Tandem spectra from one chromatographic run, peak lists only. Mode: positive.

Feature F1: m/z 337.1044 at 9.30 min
337.103	100
79.054	19
128.098	17
157.094	17
181.120	15
335.274	13
89.056	12
177.124	12
302.107	10
214.108	10
279.208	9
321.256	8
206.085	5
319.282	4

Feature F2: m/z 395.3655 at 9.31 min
395.371	100
293.204	23
173.131	17
133.098	15
170.088	15
185.120	14
147.113	13
187.139	13
93.070	13
299.155	13
118.075	13
255.160	13
199.147	12
215.178	12

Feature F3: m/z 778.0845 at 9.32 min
694.002	100
736.041	53
778.081	29
663.443	28
199.169	21
291.218	20
315.942	20
117.089	17
255.215	16
231.189	14
393.259	14
109.099	13
315.223	13
307.276	12

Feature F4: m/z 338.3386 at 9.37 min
338.337	100
95.087	43
165.127	40
279.198	35
249.106	35
111.112	34
207.212	34
123.083	32
336.229	30
203.170	29
211.162	27
320.990	27
303.311	27
277.172	18

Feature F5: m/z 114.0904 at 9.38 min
114.090	100
113.080	4

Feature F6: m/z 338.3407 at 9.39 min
338.337	100
321.318	81
169.089	51
291.200	46
163.142	45
261.101	44
181.152	35
241.131	29
319.242	29
176.109	29
125.093	25
240.220	24

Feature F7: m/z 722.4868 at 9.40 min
663.454	100
227.195	60
551.332	52
664.461	49
307.109	36
607.394	28
439.198	26
233.170	26
157.127	25
255.232	23
495.269	22
297.280	21
327.079	21
296.238	20

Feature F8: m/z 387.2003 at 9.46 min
387.198	100
225.040	24
97.065	21
233.047	16
206.119	14
310.211	14
367.207	14
327.002	13
340.341	10
385.309	10
299.331	3

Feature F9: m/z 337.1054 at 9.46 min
321.310	100
291.205	51
237.224	43
135.114	37
299.202	35
335.213	35
249.141	28
285.176	26
335.169	25
171.098	25
221.156	20
177.123	20

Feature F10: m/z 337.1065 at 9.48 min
165.122	100
303.295	76
97.100	75
93.070	69
87.040	53
99.042	47
173.151	47
184.176	43
301.209	40
115.072	38
198.184	38
319.187	38
242.101	34
303.193	34

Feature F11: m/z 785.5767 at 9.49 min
785.576	100
782.632	6
175.132	5
227.201	5
783.630	4
118.090	3
163.108	3
386.261	3
117.093	3
663.476	3
783.048	2
255.227	2
385.813	2
99.078	2

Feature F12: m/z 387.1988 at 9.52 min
387.199	100
341.191	18
385.259	16
226.217	16
327.183	14
123.116	13
157.085	12
325.230	12
283.144	11
327.068	10
269.130	10
385.177	9

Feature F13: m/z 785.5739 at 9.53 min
785.580	100
215.161	21
782.581	18
233.178	17
782.627	16
607.421	13
257.236	12
312.345	12
255.224	12
766.242	11
766.662	11
261.121	11
255.205	11
332.243	11

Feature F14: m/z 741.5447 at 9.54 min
741.547	100
739.613	5
117.092	5
429.292	4
504.104	4
301.062	3
467.284	3
100.080	3
257.246	3
430.273	3
332.199	3
199.172	3
429.090	2
670.390	2

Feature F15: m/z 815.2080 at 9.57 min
355.069	100
356.073	44
299.063	31
239.093	28
811.587	23
812.592	19
503.099	16
813.628	14
373.076	14
281.048	12
578.126	11
359.025	10
300.063	10
167.054	9

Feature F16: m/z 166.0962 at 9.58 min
166.094	100
140.053	14
149.018	11

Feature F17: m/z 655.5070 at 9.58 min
655.512	100
255.228	8
157.005	6
395.360	6
87.043	6
245.227	6
460.979	6
653.507	5
263.245	5
203.127	4
205.157	4
597.397	4
233.177	4
321.311	4

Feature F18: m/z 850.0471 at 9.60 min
808.000	100
850.049	25
809.003	18
117.090	14
675.979	12
233.174	12
431.947	12
173.151	10
175.132	10
319.931	10
174.156	9
291.216	8
101.096	8
359.952	6

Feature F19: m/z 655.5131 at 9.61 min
655.504	100
653.500	74
91.051	32
111.118	31
87.042	31
101.063	31
233.167	30
255.233	26
197.116	25
253.228	24
167.055	24
169.088	21
133.083	21
261.222	21

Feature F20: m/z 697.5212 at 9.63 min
697.520	100
199.169	13
117.089	13
219.051	9
695.545	9
695.574	8
231.191	8
290.160	8
375.233	8
99.118	7
209.115	7
311.245	7
604.225	7
388.232	7

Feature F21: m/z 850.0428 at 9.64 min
807.998	100
850.054	34
808.987	23
117.088	21
173.159	19
563.965	14
695.981	12
675.966	11
299.924	10
175.135	10
810.005	10
347.301	9
291.214	9
847.583	8

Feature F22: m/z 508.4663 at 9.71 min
226.216	100
254.249	63
244.233	36
282.277	30
227.222	26
82.992	23
183.213	14
245.217	14
281.296	13
508.472	13
271.271	11
227.199	10
171.143	9
273.251	9

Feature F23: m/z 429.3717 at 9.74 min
165.088	100
163.109	81
427.303	77
161.135	42
173.078	42
122.098	39
177.089	39
227.125	39
328.175	36
113.100	35
101.067	34
205.124	33
256.076	33
163.144	26

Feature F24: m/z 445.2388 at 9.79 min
445.241	100
443.334	47
359.032	13
253.136	12
353.245	8
431.084	5

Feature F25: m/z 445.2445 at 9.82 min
445.239	100
251.160	26
443.329	25
221.118	24
443.216	23
400.225	17
183.216	16
193.202	16
407.244	15
311.221	13
369.247	12
389.336	11
82.986	9
197.111	3

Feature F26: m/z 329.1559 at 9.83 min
329.159	100
283.151	23
157.088	23
311.226	21
291.194	19
280.908	14
191.109	14
174.983	12
255.113	12
327.135	10
292.196	9
327.190	9
200.033	9
287.238	7

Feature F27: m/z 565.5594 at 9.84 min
565.562	100
282.276	91
310.313	51
299.304	22
312.313	22
328.344	19
562.379	15
510.362	13
252.266	11
481.433	10
562.324	10
278.287	9
516.327	9
137.098	9

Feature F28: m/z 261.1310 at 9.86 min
261.131	100
121.097	23

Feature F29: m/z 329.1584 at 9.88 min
329.154	100
267.159	32
285.141	31
327.278	28
310.310	27
201.127	27
327.250	25
311.294	23
173.056	21
165.114	16
203.140	16
253.111	15
183.060	11
255.112	6

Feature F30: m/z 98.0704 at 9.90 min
98.071	100
97.069	14

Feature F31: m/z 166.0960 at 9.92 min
166.100	100
124.084	28

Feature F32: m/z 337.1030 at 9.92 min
337.105	100
277.118	11
335.181	9
171.095	8
162.113	8
296.150	7
294.054	7
271.116	7
237.074	6
335.301	5

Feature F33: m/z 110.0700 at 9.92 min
110.070	100
99.510	16

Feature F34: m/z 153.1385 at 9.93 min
153.138	100
153.117	12
153.099	11
152.066	5
152.111	5

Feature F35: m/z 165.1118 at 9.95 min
165.111	100
124.084	26
125.081	11
119.971	8
148.097	6
108.043	5

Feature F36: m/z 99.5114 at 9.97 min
97.010	100
90.948	94
89.004	67
88.003	54

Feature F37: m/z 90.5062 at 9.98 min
87.998	100
77.997	52
87.004	50
82.012	36
87.065	14

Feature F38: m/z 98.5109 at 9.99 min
90.941	100

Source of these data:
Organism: Homo sapiens
Instrument: maXis
Study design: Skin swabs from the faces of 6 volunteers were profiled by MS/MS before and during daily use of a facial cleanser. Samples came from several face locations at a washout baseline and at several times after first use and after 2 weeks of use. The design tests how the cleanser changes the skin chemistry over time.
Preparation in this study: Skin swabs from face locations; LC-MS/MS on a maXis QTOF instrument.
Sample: treatment: Colgate facial cleanser; material: facial skin swab; time: day 1, 4 hours after first use
Title: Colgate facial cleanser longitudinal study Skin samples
